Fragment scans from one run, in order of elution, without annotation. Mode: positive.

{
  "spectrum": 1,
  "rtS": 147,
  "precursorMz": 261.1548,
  "mz_array": [243.1516, 225.1407, 217.1362, 210.1134, 197.1075, 173.1089, 169.0889, 159.0917, 154.0659, 150.1114, 149.1084, 145.0767, 133.0766, 98.9748],
  "intensity_array": [17, 34, 13, 18, 13, 14, 19, 11, 14, 12, 100, 12, 36, 14]
}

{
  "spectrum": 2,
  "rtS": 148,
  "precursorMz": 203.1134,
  "mz_array": [187.1305, 185.0716, 173.1079, 163.0233, 162.0765, 159.0917, 158.0880, 157.0792, 156.0673, 145.0737, 145.0119, 119.0616, 102.9679, 97.9012],
  "intensity_array": [46, 100, 37, 39, 34, 64, 50, 87, 73, 85, 52, 65, 45, 34]
}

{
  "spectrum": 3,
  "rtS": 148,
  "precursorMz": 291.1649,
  "mz_array": [274.1660, 273.1626, 256.1542, 255.1519, 214.1445, 213.1405, 198.1160, 197.1095, 183.0933, 145.0771, 133.0768, 132.0692, 131.0614, 123.0808],
  "intensity_array": [7, 29, 13, 100, 5, 26, 8, 17, 11, 24, 10, 18, 16, 10]
}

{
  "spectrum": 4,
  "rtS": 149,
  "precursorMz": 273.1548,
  "mz_array": [257.1638, 257.1334, 255.1513, 239.1178, 213.1406, 203.1177, 198.1137, 197.1080, 183.0927, 161.0728, 145.0776, 133.0754, 132.0685, 131.0604],
  "intensity_array": [25, 40, 100, 24, 36, 20, 19, 40, 24, 32, 52, 25, 58, 69]
}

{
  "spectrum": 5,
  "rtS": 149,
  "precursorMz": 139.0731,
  "mz_array": [132.0688, 131.1272, 131.0612, 130.0497, 125.0646, 117.0479, 116.0402, 111.0513, 110.0432, 104.0479, 97.0418, 96.0349, 90.0320, 85.0405],
  "intensity_array": [7, 4, 100, 18, 5, 13, 5, 12, 9, 9, 5, 4, 4, 5]
}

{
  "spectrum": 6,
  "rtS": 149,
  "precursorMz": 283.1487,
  "mz_array": [266.1505, 265.1465, 263.1346, 249.1171, 248.1177, 224.1095, 221.0870, 220.0852, 219.0780, 178.1109, 159.0917, 157.0751, 133.0769, 131.0626],
  "intensity_array": [15, 100, 10, 12, 46, 37, 10, 32, 13, 9, 19, 10, 10, 30]
}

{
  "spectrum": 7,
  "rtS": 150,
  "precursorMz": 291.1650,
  "mz_array": [274.1648, 273.1621, 256.1542, 255.1514, 213.1401, 198.1146, 197.1086, 185.1082, 183.0929, 145.0771, 133.0761, 132.0686, 131.0614, 123.0803],
  "intensity_array": [7, 39, 16, 100, 30, 10, 21, 8, 18, 31, 13, 24, 18, 12]
}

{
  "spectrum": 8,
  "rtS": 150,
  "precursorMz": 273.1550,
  "mz_array": [257.1667, 257.1302, 256.1541, 255.1506, 239.1186, 213.1407, 197.1063, 185.1072, 183.0917, 145.0775, 133.0765, 132.9599, 132.0684, 131.0611],
  "intensity_array": [36, 27, 21, 100, 14, 30, 23, 15, 15, 60, 40, 14, 40, 36]
}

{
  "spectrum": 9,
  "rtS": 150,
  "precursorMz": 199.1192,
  "mz_array": [197.1043, 184.1176, 184.0987, 183.0947, 170.0846, 169.0762, 140.9595, 132.9543, 132.0655, 131.0595, 126.9616, 119.0632, 116.9720, 98.9744],
  "intensity_array": [15, 15, 14, 30, 22, 29, 20, 27, 29, 75, 21, 20, 21, 100]
}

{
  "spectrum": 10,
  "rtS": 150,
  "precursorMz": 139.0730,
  "mz_array": [139.0767, 133.0698, 132.0661, 131.0605, 130.0540, 117.0445, 116.0439, 111.0491, 110.0439, 105.0393, 97.1155, 97.0350, 96.0290, 91.0499],
  "intensity_array": [12, 11, 17, 100, 17, 14, 10, 19, 10, 12, 10, 10, 10, 9]
}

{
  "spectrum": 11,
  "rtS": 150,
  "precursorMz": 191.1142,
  "mz_array": [189.1404, 173.1082, 171.0450, 158.0849, 157.0722, 149.0626, 148.0638, 147.0556, 145.0754, 133.0720, 132.9567, 132.0676, 131.0616, 104.0543],
  "intensity_array": [13, 74, 14, 30, 19, 12, 62, 19, 35, 17, 16, 100, 72, 20]
}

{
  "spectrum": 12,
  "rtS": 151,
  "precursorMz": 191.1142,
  "mz_array": [173.1062, 162.0789, 161.0732, 159.0932, 157.0753, 149.0673, 148.0645, 147.0556, 145.0774, 135.0549, 133.0740, 132.0683, 131.0607, 119.0599],
  "intensity_array": [14, 6, 19, 5, 5, 16, 100, 35, 12, 8, 9, 15, 15, 8]
}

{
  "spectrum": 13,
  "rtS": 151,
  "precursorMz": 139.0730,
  "mz_array": [139.0727, 131.0592, 130.0545, 123.0421, 121.0824, 118.0599, 116.9863, 116.0510, 111.0488, 105.0495, 102.0365, 98.9744, 92.0445, 85.0423],
  "intensity_array": [8, 100, 12, 8, 9, 10, 9, 16, 15, 9, 11, 11, 12, 9]
}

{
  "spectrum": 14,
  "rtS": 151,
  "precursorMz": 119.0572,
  "mz_array": [119.0600, 102.0325, 98.9704, 93.0514, 92.0501, 77.0876],
  "intensity_array": [100, 10, 8, 8, 8, 9]
}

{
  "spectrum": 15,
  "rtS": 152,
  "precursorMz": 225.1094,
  "mz_array": [223.0973, 209.0924, 208.0886, 207.0766, 198.1010, 197.0894, 196.0887, 181.0759, 179.0630, 170.0796, 169.0796, 156.0663, 131.0595, 119.0601],
  "intensity_array": [15, 25, 98, 12, 12, 35, 100, 27, 19, 10, 17, 14, 10, 19]
}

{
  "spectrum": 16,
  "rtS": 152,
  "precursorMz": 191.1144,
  "mz_array": [171.0589, 162.0863, 161.0706, 159.0908, 149.0689, 148.0633, 147.0575, 144.0640, 143.0625, 135.0545, 132.0692, 131.0605, 114.9483, 108.0412],
  "intensity_array": [18, 5, 8, 5, 5, 100, 20, 9, 19, 10, 10, 14, 5, 5]
}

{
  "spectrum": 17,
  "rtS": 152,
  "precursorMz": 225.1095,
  "mz_array": [223.1001, 209.0930, 208.0880, 207.0812, 198.1031, 197.0840, 196.0880, 182.0770, 181.0753, 169.0780, 156.0686, 154.0631, 120.0635, 119.0609],
  "intensity_array": [16, 18, 100, 33, 8, 15, 55, 14, 32, 33, 8, 8, 10, 22]
}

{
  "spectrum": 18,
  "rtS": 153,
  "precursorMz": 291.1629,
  "mz_array": [291.1617, 289.1547, 273.1591, 256.1537, 255.1516, 237.1365, 213.1422, 203.1189, 183.0928, 146.0822, 145.0770, 133.0760, 132.0685, 131.0599],
  "intensity_array": [14, 16, 52, 19, 100, 13, 35, 24, 18, 15, 44, 30, 26, 17]
}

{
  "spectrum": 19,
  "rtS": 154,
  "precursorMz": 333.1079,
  "mz_array": [316.1889, 308.0841, 275.1098, 257.0345, 215.0820, 201.1033, 195.0994, 183.0896, 175.1272, 169.0804, 148.0882, 146.0793, 145.0734, 132.0693],
  "intensity_array": [55, 63, 99, 44, 50, 67, 59, 58, 100, 46, 45, 43, 78, 65]
}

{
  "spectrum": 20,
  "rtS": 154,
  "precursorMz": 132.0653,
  "mz_array": [132.0677, 118.0550, 105.0491, 104.0513, 102.0326, 93.0495, 92.8942, 92.0485, 73.9255, 54.9586, 52.9703, 50.0108],
  "intensity_array": [100, 32, 17, 71, 19, 17, 18, 87, 19, 15, 21, 21]
}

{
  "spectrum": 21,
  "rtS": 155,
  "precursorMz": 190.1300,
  "mz_array": [163.0957, 162.1032, 161.0971, 160.0912, 148.0693, 147.0753, 146.0736, 145.0749, 143.0639, 134.0702, 133.0642, 132.0687, 131.0612, 119.0595],
  "intensity_array": [11, 25, 20, 11, 13, 22, 100, 69, 26, 27, 61, 18, 22, 15]
}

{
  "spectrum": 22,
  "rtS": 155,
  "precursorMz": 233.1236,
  "mz_array": [216.1199, 215.1525, 215.1198, 187.1250, 172.1042, 160.1040, 157.0766, 156.0715, 146.0847, 145.0768, 133.0732, 132.0664, 131.0596, 114.9455],
  "intensity_array": [9, 12, 18, 100, 8, 7, 7, 9, 11, 13, 12, 33, 20, 8]
}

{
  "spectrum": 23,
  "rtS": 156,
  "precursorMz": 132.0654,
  "mz_array": [132.0678, 129.0407, 118.0521, 117.0423, 107.0380, 105.0590, 105.0405, 104.0507, 97.9484, 92.0796, 92.0501, 86.8881],
  "intensity_array": [100, 8, 10, 9, 10, 19, 8, 42, 11, 9, 39, 11]
}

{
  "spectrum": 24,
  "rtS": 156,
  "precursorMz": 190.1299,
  "mz_array": [190.1318, 173.1086, 171.0577, 163.1060, 162.1078, 160.0908, 159.0921, 147.0735, 146.0725, 145.0758, 143.0605, 133.0665, 132.0679, 131.0616],
  "intensity_array": [95, 33, 19, 19, 39, 17, 24, 19, 100, 81, 17, 36, 44, 27]
}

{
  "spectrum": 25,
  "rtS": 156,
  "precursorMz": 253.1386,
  "mz_array": [251.1197, 251.0903, 238.1229, 237.1159, 236.1062, 225.1062, 224.1075, 220.0892, 209.1145, 197.1041, 185.9212, 181.0831, 154.0689, 142.9511],
  "intensity_array": [48, 75, 96, 60, 46, 96, 87, 84, 47, 62, 56, 56, 47, 100]
}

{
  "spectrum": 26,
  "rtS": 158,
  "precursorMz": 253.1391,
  "mz_array": [238.1255, 237.1165, 236.1221, 225.1137, 224.1087, 224.0747, 208.0898, 197.1141, 181.0761, 173.9545, 169.0767, 157.0725, 145.0759, 132.9614],
  "intensity_array": [31, 41, 24, 74, 100, 22, 24, 30, 50, 24, 24, 24, 27, 28]
}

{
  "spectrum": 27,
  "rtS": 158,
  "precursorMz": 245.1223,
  "mz_array": [227.1234, 200.1327, 199.1244, 184.0393, 183.0893, 171.0921, 170.0861, 169.0768, 161.0299, 133.0780, 132.0669, 131.0617, 91.0993, 45.9720],
  "intensity_array": [24, 21, 100, 17, 16, 16, 17, 33, 14, 35, 64, 38, 17, 17]
}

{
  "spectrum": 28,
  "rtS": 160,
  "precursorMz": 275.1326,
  "mz_array": [239.1158, 230.1422, 229.1344, 186.1166, 185.1100, 173.9618, 172.0957, 171.0933, 159.0868, 156.0729, 150.9682, 146.0829, 133.0749, 131.0612],
  "intensity_array": [12, 24, 100, 14, 13, 13, 14, 62, 12, 11, 10, 11, 22, 10]
}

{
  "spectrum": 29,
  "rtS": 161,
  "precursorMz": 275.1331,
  "mz_array": [229.1353, 197.1134, 187.1227, 186.1176, 185.1075, 175.1230, 171.0928, 161.0769, 145.0787, 133.0777, 132.9566, 132.0671, 131.0659, 121.0627],
  "intensity_array": [100, 11, 17, 14, 37, 11, 86, 11, 12, 25, 16, 23, 12, 11]
}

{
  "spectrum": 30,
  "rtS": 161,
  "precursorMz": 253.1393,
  "mz_array": [238.1206, 237.1149, 225.1127, 224.1060, 222.1036, 221.0929, 220.0888, 208.0927, 194.0924, 181.0696, 171.0912, 158.8721, 145.0788, 132.9569],
  "intensity_array": [56, 63, 100, 82, 22, 36, 26, 50, 20, 21, 28, 18, 23, 22]
}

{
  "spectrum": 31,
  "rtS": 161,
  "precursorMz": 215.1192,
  "mz_array": [213.1410, 175.1216, 171.0662, 169.0834, 169.0510, 159.0896, 150.9697, 144.0552, 142.9521, 132.9581, 130.0727, 119.0590, 114.9490, 111.0099],
  "intensity_array": [98, 22, 26, 16, 47, 28, 54, 29, 44, 100, 17, 17, 45, 17]
}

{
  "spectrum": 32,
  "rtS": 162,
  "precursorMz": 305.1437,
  "mz_array": [287.1389, 259.1455, 246.1313, 245.0717, 241.1342, 202.1018, 201.0989, 175.1237, 173.1093, 173.0469, 172.0861, 133.0754, 132.0692, 131.0599],
  "intensity_array": [31, 13, 17, 14, 17, 30, 60, 40, 100, 17, 13, 29, 13, 31]
}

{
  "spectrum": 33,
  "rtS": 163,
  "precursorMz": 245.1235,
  "mz_array": [227.1188, 200.1275, 199.1251, 185.1089, 184.0990, 183.0903, 171.0909, 170.0841, 169.0774, 145.0751, 133.0742, 132.0686, 131.0605, 119.0606],
  "intensity_array": [38, 14, 96, 9, 21, 9, 8, 21, 15, 12, 19, 100, 60, 8]
}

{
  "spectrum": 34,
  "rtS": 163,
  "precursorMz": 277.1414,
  "mz_array": [275.1382, 262.1240, 241.1423, 229.1304, 189.1363, 171.0897, 161.0701, 149.1115, 147.0562, 142.9525, 133.0764, 132.0692, 131.0614, 98.9722],
  "intensity_array": [67, 100, 44, 63, 79, 72, 47, 61, 46, 47, 79, 63, 87, 58]
}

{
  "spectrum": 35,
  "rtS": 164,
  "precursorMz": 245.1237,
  "mz_array": [227.1188, 200.1286, 199.1248, 185.1077, 184.1012, 183.0929, 171.0906, 170.0839, 169.0775, 145.0752, 133.0731, 132.0685, 131.0608, 95.0463],
  "intensity_array": [27, 13, 72, 13, 8, 8, 12, 21, 12, 7, 15, 100, 66, 6]
}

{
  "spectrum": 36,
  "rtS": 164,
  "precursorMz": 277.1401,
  "mz_array": [263.1299, 262.1244, 261.1074, 257.1259, 242.1514, 229.1340, 217.1335, 213.1474, 159.0956, 145.0754, 133.0776, 132.9604, 132.0675, 131.9461],
  "intensity_array": [24, 100, 24, 28, 16, 21, 16, 15, 16, 24, 27, 16, 37, 16]
}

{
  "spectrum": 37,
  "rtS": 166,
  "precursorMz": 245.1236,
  "mz_array": [227.1221, 200.1279, 199.1245, 185.1079, 184.0988, 183.0917, 171.0911, 170.0818, 169.0800, 145.0759, 133.0729, 132.0677, 131.0608, 119.0609],
  "intensity_array": [29, 10, 100, 19, 16, 12, 18, 20, 9, 13, 15, 99, 35, 11]
}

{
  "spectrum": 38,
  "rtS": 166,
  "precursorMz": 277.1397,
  "mz_array": [275.1402, 275.0515, 263.1327, 262.1261, 257.1654, 257.1349, 239.1195, 194.0853, 189.1373, 147.0898, 145.0774, 144.0756, 133.0763, 132.9564],
  "intensity_array": [21, 51, 22, 70, 21, 37, 21, 50, 23, 20, 34, 20, 100, 33]
}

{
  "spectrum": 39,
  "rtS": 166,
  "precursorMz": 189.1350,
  "mz_array": [162.1011, 161.0928, 159.0889, 157.0766, 147.0733, 146.0720, 145.0775, 134.0721, 133.0648, 132.0688, 131.0597, 119.0605, 118.0542, 96.9283],
  "intensity_array": [47, 35, 28, 19, 14, 100, 50, 12, 54, 32, 27, 15, 19, 12]
}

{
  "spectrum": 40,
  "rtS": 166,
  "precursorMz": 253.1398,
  "mz_array": [251.0900, 237.1110, 225.1134, 224.1048, 208.0882, 196.0903, 158.0761, 147.0923, 145.0809, 139.0132, 133.1089, 132.0644, 131.0587, 115.0436],
  "intensity_array": [52, 79, 82, 85, 59, 60, 55, 52, 46, 39, 61, 54, 100, 44]
}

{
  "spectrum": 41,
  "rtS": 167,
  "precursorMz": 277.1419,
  "mz_array": [277.1440, 275.1417, 275.0509, 262.1227, 259.1604, 229.1333, 195.0883, 194.0857, 189.1516, 173.1045, 159.0952, 145.0795, 134.0773, 133.0771],
  "intensity_array": [77, 27, 79, 25, 23, 22, 30, 51, 26, 22, 23, 36, 31, 100]
}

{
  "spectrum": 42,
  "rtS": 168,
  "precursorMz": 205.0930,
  "mz_array": [187.0897, 184.0231, 159.0940, 157.0854, 147.0817, 146.0838, 145.0763, 144.0668, 135.0845, 133.0770, 132.0681, 131.0614, 128.0525, 109.8625],
  "intensity_array": [28, 10, 27, 10, 15, 21, 100, 10, 10, 89, 29, 41, 21, 10]
}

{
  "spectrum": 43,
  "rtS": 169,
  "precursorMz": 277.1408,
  "mz_array": [275.1383, 275.0505, 262.1232, 213.1431, 194.0870, 189.1397, 175.0840, 161.0703, 159.0913, 145.0768, 133.0774, 132.9601, 132.0641, 98.9721],
  "intensity_array": [29, 30, 33, 33, 39, 38, 29, 31, 30, 66, 100, 22, 38, 33]
}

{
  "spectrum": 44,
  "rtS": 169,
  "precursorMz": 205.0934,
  "mz_array": [205.0972, 187.0872, 160.0979, 159.0897, 147.0905, 146.0817, 145.0768, 145.0100, 134.0803, 133.0777, 132.0735, 131.0621, 129.0424, 119.0552],
  "intensity_array": [57, 18, 13, 27, 14, 13, 100, 13, 19, 60, 13, 25, 13, 12]
}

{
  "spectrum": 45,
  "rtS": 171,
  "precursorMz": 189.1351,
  "mz_array": [162.1015, 160.0891, 159.0924, 157.0712, 156.0250, 154.0340, 147.0889, 146.0767, 145.0771, 133.0716, 132.9597, 132.0692, 131.0606, 118.0551],
  "intensity_array": [29, 18, 23, 18, 14, 13, 16, 22, 100, 29, 19, 25, 15, 23]
}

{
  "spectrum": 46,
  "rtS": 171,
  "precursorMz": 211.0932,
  "mz_array": [211.0960, 195.0761, 194.0703, 184.0905, 170.0919, 170.0274, 169.0475, 167.0865, 167.0640, 155.0900, 133.0744, 132.0697, 131.0634, 130.9621],
  "intensity_array": [100, 18, 33, 44, 12, 10, 25, 12, 20, 12, 13, 10, 19, 23]
}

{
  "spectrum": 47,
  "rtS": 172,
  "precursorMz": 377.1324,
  "mz_array": [339.1725, 323.1787, 320.1424, 319.1361, 301.1482, 257.1620, 256.9644, 245.1321, 229.1103, 227.1166, 197.1005, 175.1206, 171.1179, 145.0180],
  "intensity_array": [9, 9, 25, 100, 9, 10, 14, 9, 14, 8, 11, 10, 8, 8]
}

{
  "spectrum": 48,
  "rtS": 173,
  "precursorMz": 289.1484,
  "mz_array": [271.1462, 255.1516, 244.1531, 243.1521, 229.1331, 201.1387, 185.1087, 183.0879, 172.1004, 146.0822, 145.0746, 134.0811, 133.0765, 132.0687],
  "intensity_array": [9, 13, 22, 100, 8, 8, 27, 9, 10, 8, 9, 9, 62, 30]
}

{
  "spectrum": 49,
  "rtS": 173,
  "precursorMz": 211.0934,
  "mz_array": [196.0890, 195.0780, 188.1219, 185.0890, 184.0904, 182.0915, 167.0600, 145.0754, 138.0850, 133.0791, 132.0721, 130.0387, 123.0417, 99.0061],
  "intensity_array": [91, 99, 60, 64, 100, 53, 71, 56, 81, 49, 77, 44, 44, 44]
}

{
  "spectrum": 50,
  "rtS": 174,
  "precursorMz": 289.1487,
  "mz_array": [273.1584, 255.1473, 244.1550, 243.1521, 225.1385, 203.1213, 201.1401, 185.1102, 172.1025, 145.0775, 134.0797, 133.0764, 132.0682, 111.0806],
  "intensity_array": [12, 14, 26, 100, 14, 13, 26, 62, 23, 26, 12, 85, 38, 17]
}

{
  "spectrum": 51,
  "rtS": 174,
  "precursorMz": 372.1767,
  "mz_array": [355.1794, 323.1610, 307.0188, 289.0080, 287.1105, 276.1222, 212.1004, 205.1157, 191.0896, 175.1199, 174.0645, 149.0214, 147.0667, 103.0391],
  "intensity_array": [26, 20, 18, 20, 17, 18, 23, 17, 17, 30, 18, 18, 25, 100]
}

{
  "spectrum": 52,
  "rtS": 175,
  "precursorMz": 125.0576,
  "mz_array": [125.0588, 121.8407, 119.0538, 118.0512, 117.0448, 111.0507, 108.0692, 98.0369, 97.0446, 96.9961, 91.0401, 90.0316, 84.0312, 52.0078],
  "intensity_array": [35, 11, 12, 100, 66, 50, 11, 11, 12, 11, 27, 39, 12, 14]
}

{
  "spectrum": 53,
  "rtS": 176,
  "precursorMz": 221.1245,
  "mz_array": [212.0947, 175.0822, 159.0892, 146.0856, 145.0766, 133.0722, 132.0639, 131.0606, 130.9542, 130.0387, 104.0496, 98.9776, 79.0062, 77.9175],
  "intensity_array": [2, 3, 3, 4, 4, 4, 12, 100, 4, 3, 13, 4, 3, 3]
}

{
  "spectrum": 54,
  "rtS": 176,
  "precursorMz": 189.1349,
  "mz_array": [187.0842, 183.0938, 159.0940, 146.0813, 145.0770, 144.0603, 143.0725, 133.0807, 132.9599, 132.0705, 131.0605, 130.0690, 119.0596, 118.0535],
  "intensity_array": [21, 23, 42, 75, 94, 25, 20, 36, 24, 100, 41, 23, 57, 20]
}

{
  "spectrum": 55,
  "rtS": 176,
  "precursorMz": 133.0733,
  "mz_array": [133.0770, 131.0606, 126.9685, 118.0537, 116.0333, 104.0482, 102.0366, 93.0611, 93.0476, 92.0497, 91.1127, 91.0425, 83.9055, 49.0186],
  "intensity_array": [100, 27, 2, 6, 2, 5, 2, 4, 4, 15, 3, 2, 2, 2]
}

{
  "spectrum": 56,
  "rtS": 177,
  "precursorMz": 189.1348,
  "mz_array": [187.0891, 173.0847, 172.0772, 159.0962, 157.0702, 146.0848, 145.0764, 133.0760, 132.0692, 131.0587, 130.0646, 119.0602, 103.0613, 92.0511],
  "intensity_array": [13, 10, 21, 18, 9, 48, 75, 10, 27, 41, 24, 100, 8, 10]
}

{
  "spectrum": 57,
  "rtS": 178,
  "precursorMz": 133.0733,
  "mz_array": [133.0768, 131.0607, 129.9775, 124.0521, 118.0512, 117.0444, 105.0557, 104.8744, 102.9688, 92.0729, 92.0482, 87.0475, 78.0264, 50.9817],
  "intensity_array": [100, 22, 3, 3, 6, 3, 2, 3, 3, 5, 15, 2, 2, 3]
}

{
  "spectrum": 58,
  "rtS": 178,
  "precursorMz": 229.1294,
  "mz_array": [213.1376, 201.1378, 199.0824, 197.1105, 196.0962, 195.0963, 185.1115, 184.1135, 171.0910, 158.0917, 145.0781, 144.0786, 132.0689, 131.0605],
  "intensity_array": [83, 29, 32, 29, 29, 36, 34, 40, 40, 39, 37, 27, 54, 100]
}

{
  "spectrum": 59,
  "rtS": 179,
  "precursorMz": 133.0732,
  "mz_array": [133.0764, 131.0908, 131.0642, 131.0179, 124.0456, 118.0545, 107.0627, 104.0488, 99.1051, 93.0513, 92.0491, 91.0395, 47.9798, 45.9707],
  "intensity_array": [100, 9, 10, 4, 3, 5, 4, 6, 3, 3, 18, 4, 3, 3]
}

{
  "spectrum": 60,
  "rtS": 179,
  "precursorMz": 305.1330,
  "mz_array": [303.1702, 287.1727, 285.1702, 212.0890, 200.1222, 187.0879, 172.0971, 171.0934, 161.0735, 159.0918, 156.0674, 145.0805, 133.0763, 132.0678],
  "intensity_array": [23, 16, 15, 15, 15, 22, 31, 100, 19, 25, 36, 23, 23, 24]
}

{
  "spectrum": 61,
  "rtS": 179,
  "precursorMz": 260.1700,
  "mz_array": [244.1547, 243.1506, 242.1375, 241.1330, 216.1600, 215.1569, 187.1248, 159.0927, 146.0813, 145.0780, 133.0755, 132.0695, 131.0611, 98.9758],
  "intensity_array": [15, 100, 8, 16, 8, 37, 11, 8, 9, 22, 16, 45, 20, 15]
}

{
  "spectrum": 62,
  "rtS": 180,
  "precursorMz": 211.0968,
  "mz_array": [196.0797, 195.0807, 194.0743, 193.0659, 185.0916, 184.0897, 183.0810, 171.0806, 170.0731, 168.0683, 167.0629, 157.0776, 143.0614, 140.0505],
  "intensity_array": [7, 45, 68, 4, 11, 100, 21, 6, 11, 15, 42, 12, 5, 10]
}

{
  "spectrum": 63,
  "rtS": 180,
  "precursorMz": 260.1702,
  "mz_array": [244.1503, 243.1515, 241.1344, 215.1559, 213.1406, 185.1037, 159.0917, 145.0772, 135.0930, 133.0770, 132.0682, 131.0620, 119.0604, 98.9750],
  "intensity_array": [46, 100, 28, 44, 21, 24, 30, 51, 38, 42, 59, 49, 21, 49]
}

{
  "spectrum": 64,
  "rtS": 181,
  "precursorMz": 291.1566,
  "mz_array": [289.1570, 289.0668, 276.1395, 275.1277, 271.1430, 249.1159, 243.1465, 232.0935, 161.0700, 159.0893, 145.0775, 142.9502, 133.0776, 119.0641],
  "intensity_array": [32, 31, 51, 32, 57, 35, 32, 35, 42, 34, 36, 31, 100, 36]
}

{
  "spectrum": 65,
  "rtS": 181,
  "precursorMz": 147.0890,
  "mz_array": [147.0928, 145.0774, 138.0701, 133.0721, 132.0694, 131.0610, 119.0608, 104.0494, 92.0498],
  "intensity_array": [43, 1, 2, 6, 100, 54, 12, 2, 1]
}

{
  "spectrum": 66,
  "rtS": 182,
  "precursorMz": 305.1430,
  "mz_array": [288.1417, 287.1408, 191.0828, 175.1200, 174.0741, 173.0727, 172.1037, 171.0931, 159.0947, 146.0850, 145.0768, 133.0759, 131.0617, 119.0606],
  "intensity_array": [11, 70, 11, 11, 24, 100, 13, 12, 23, 13, 13, 16, 25, 17]
}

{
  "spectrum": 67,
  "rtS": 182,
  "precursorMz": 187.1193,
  "mz_array": [184.8740, 172.1021, 171.0914, 159.0917, 157.0784, 146.0815, 145.0765, 144.0151, 133.0739, 132.0686, 131.0610, 126.9707, 105.0700, 104.0492],
  "intensity_array": [5, 8, 10, 16, 6, 15, 74, 5, 13, 100, 50, 6, 7, 9]
}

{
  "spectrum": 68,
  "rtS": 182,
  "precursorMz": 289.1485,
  "mz_array": [276.1339, 275.1366, 271.1462, 253.1381, 243.1497, 225.1051, 209.1087, 208.1003, 161.0709, 159.0942, 146.0876, 145.0760, 132.0717, 119.0591],
  "intensity_array": [42, 35, 62, 44, 42, 50, 41, 81, 62, 35, 44, 55, 100, 44]
}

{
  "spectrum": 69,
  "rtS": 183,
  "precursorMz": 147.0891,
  "mz_array": [133.0713, 132.0690, 131.0611, 120.0648, 119.0608, 104.0507],
  "intensity_array": [8, 100, 42, 2, 10, 4]
}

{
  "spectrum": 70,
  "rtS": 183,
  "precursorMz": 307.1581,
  "mz_array": [305.1508, 287.1730, 287.1399, 271.1475, 269.1654, 261.0126, 217.1352, 173.0695, 145.0760, 139.0728, 134.0797, 133.0767, 132.0693, 131.0608],
  "intensity_array": [25, 22, 16, 16, 35, 13, 10, 13, 13, 12, 17, 100, 11, 11]
}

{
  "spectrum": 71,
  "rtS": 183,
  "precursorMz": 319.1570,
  "mz_array": [317.1884, 303.1633, 301.1575, 283.1457, 273.1624, 257.1533, 255.1507, 215.1212, 156.0707, 147.0945, 145.0752, 133.0760, 132.0671, 131.0601],
  "intensity_array": [25, 30, 100, 50, 36, 30, 60, 25, 30, 26, 26, 27, 39, 41]
}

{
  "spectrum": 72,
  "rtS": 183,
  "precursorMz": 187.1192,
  "mz_array": [172.1003, 171.0909, 169.0747, 159.0884, 146.0858, 145.0753, 133.0733, 132.0679, 131.0605, 121.0109, 119.0598, 105.0734, 104.0496, 55.8928],
  "intensity_array": [10, 12, 14, 22, 34, 100, 19, 76, 64, 9, 14, 11, 14, 8]
}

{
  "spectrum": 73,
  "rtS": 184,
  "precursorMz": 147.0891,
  "mz_array": [147.0930, 133.0712, 132.0692, 131.0612, 124.0548, 120.0621, 119.0605, 106.0656, 104.0489, 92.0484],
  "intensity_array": [43, 10, 100, 49, 1, 1, 9, 2, 3, 1]
}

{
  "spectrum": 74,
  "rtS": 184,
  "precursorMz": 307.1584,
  "mz_array": [287.1738, 279.0258, 271.1442, 269.1744, 224.9896, 183.0931, 159.0916, 146.0840, 145.0782, 137.0976, 134.0788, 133.0777, 131.0571, 111.0780],
  "intensity_array": [13, 13, 13, 21, 21, 13, 14, 13, 23, 13, 13, 100, 16, 15]
}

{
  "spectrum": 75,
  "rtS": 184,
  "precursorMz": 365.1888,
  "mz_array": [345.1811, 327.1707, 297.0315, 280.0203, 279.0194, 262.0094, 261.0154, 243.0046, 233.1294, 224.9916, 215.1230, 201.1079, 133.0761, 101.0597],
  "intensity_array": [34, 25, 23, 30, 72, 32, 85, 96, 100, 92, 43, 25, 95, 22]
}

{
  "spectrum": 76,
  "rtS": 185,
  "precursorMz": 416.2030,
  "mz_array": [353.1886, 235.1169, 211.0990, 207.1245, 191.0931, 177.1167, 163.0975, 147.0664, 145.0811, 133.0878, 131.0714, 104.0423, 103.0739, 103.0390],
  "intensity_array": [5, 14, 7, 7, 11, 6, 10, 18, 5, 11, 8, 6, 6, 100]
}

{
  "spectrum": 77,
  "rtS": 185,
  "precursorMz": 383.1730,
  "mz_array": [300.9932, 279.0227, 275.9759, 261.0075, 257.9652, 243.0011, 224.9903, 175.1211, 175.0883, 163.9944, 145.0733, 132.0624, 131.0611, 104.0486],
  "intensity_array": [2, 4, 2, 3, 2, 3, 3, 4, 7, 2, 2, 12, 100, 3]
}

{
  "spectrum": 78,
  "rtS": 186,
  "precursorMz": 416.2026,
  "mz_array": [251.1523, 235.1169, 231.0118, 211.0982, 207.1211, 191.0944, 177.1172, 175.0944, 163.0970, 147.0655, 133.0862, 104.0398, 103.0753, 103.0385],
  "intensity_array": [9, 9, 19, 21, 11, 10, 10, 10, 12, 15, 12, 7, 11, 100]
}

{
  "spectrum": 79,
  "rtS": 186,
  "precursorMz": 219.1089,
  "mz_array": [201.1054, 185.1030, 183.0956, 174.1144, 173.1084, 171.0885, 158.0778, 146.0832, 145.0754, 134.0831, 133.0774, 132.0690, 131.0603, 98.9783],
  "intensity_array": [23, 12, 9, 19, 58, 10, 9, 20, 33, 15, 100, 49, 44, 11]
}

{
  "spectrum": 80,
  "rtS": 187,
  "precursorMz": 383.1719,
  "mz_array": [297.0332, 279.0183, 275.9694, 268.9615, 261.0104, 243.0014, 239.1328, 224.9902, 175.1223, 159.0551, 133.0776, 132.0629, 131.0896, 131.0612],
  "intensity_array": [11, 10, 9, 6, 23, 24, 7, 17, 16, 6, 13, 14, 8, 100]
}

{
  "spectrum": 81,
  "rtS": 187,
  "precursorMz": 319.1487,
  "mz_array": [301.1553, 243.1494, 240.1624, 239.1573, 229.1335, 201.1016, 197.1107, 186.1122, 185.1097, 175.0828, 171.0923, 170.0846, 161.0709, 145.0759],
  "intensity_array": [23, 16, 20, 36, 16, 23, 16, 21, 100, 17, 46, 58, 17, 56]
}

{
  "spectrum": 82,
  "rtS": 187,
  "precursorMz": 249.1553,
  "mz_array": [247.1793, 231.1529, 206.1371, 201.1376, 198.1184, 175.1232, 173.1087, 159.0891, 146.0850, 145.0778, 134.0803, 133.0766, 132.0680, 131.0623],
  "intensity_array": [7, 9, 7, 7, 8, 11, 9, 10, 17, 34, 9, 100, 27, 19]
}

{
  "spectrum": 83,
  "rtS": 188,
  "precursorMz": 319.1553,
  "mz_array": [302.1577, 301.1551, 299.1777, 283.1425, 273.1619, 205.1001, 188.0913, 187.0886, 186.1174, 185.1076, 161.0725, 159.0919, 151.0840, 145.0752],
  "intensity_array": [13, 100, 8, 9, 10, 11, 8, 64, 9, 20, 10, 38, 9, 14]
}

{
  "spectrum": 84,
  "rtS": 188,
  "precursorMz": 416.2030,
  "mz_array": [264.0150, 233.0904, 231.0086, 225.0072, 190.0000, 177.1185, 175.0909, 147.0667, 131.0723, 121.0800, 104.0422, 103.0783, 103.0371, 99.0462],
  "intensity_array": [17, 16, 21, 16, 17, 35, 27, 42, 26, 16, 21, 16, 100, 19]
}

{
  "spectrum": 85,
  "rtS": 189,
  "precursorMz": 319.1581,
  "mz_array": [317.1844, 302.1561, 301.1552, 279.0214, 258.1320, 239.1162, 205.0934, 187.0877, 183.0936, 173.1091, 159.0924, 145.0766, 141.0885, 133.0764],
  "intensity_array": [13, 12, 100, 11, 15, 11, 10, 85, 12, 12, 45, 17, 10, 24]
}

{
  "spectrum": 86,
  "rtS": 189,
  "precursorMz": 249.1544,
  "mz_array": [229.1739, 197.1067, 187.0838, 184.1053, 168.9240, 160.0993, 157.0699, 147.0871, 146.0854, 145.0778, 133.0750, 132.0657, 131.0592, 119.0624],
  "intensity_array": [37, 19, 26, 23, 21, 40, 26, 24, 53, 100, 41, 33, 24, 29]
}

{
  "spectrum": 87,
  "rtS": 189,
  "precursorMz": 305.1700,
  "mz_array": [285.1664, 279.0316, 261.0069, 247.0992, 243.1497, 224.9916, 189.1060, 175.0880, 171.0877, 160.0987, 159.0918, 145.0769, 133.0791, 131.0599],
  "intensity_array": [15, 24, 29, 14, 19, 20, 24, 20, 22, 14, 100, 15, 38, 22]
}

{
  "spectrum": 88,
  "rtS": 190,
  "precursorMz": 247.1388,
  "mz_array": [229.1671, 229.1328, 215.1286, 211.1211, 201.1408, 187.1245, 183.0938, 159.0918, 146.0835, 145.0772, 133.0760, 132.0678, 131.0638, 120.0626],
  "intensity_array": [24, 50, 22, 22, 25, 21, 31, 21, 52, 100, 32, 50, 33, 21]
}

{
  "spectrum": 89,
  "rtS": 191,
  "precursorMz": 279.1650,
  "mz_array": [277.1516, 231.1542, 185.0726, 173.0743, 159.0920, 149.0717, 147.0539, 146.0818, 145.0764, 133.0774, 132.0640, 131.0607, 119.0621, 98.9753],
  "intensity_array": [8, 6, 7, 6, 12, 7, 42, 20, 100, 10, 14, 29, 6, 8]
}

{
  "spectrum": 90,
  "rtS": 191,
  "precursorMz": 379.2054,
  "mz_array": [248.1492, 247.1465, 230.1388, 229.1359, 217.1351, 211.1247, 199.1253, 197.1080, 189.1037, 183.0935, 145.0772, 133.0768, 132.0688, 131.0613],
  "intensity_array": [7, 41, 18, 100, 13, 18, 29, 7, 7, 6, 44, 21, 10, 12]
}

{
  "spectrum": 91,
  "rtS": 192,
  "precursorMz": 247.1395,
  "mz_array": [245.1619, 234.0874, 199.1283, 187.1228, 183.0923, 169.0745, 159.0945, 146.0834, 145.0762, 134.0788, 133.0770, 132.0697, 131.0610, 119.0625],
  "intensity_array": [32, 18, 25, 30, 26, 32, 29, 24, 100, 18, 51, 41, 34, 32]
}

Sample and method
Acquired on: impact
Study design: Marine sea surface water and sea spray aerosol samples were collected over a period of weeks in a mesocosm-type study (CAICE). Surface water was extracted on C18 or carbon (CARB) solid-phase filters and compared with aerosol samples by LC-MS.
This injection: material: sea spray aerosol; method: injection 5 uL; extract: aerosol headspace collection
Title: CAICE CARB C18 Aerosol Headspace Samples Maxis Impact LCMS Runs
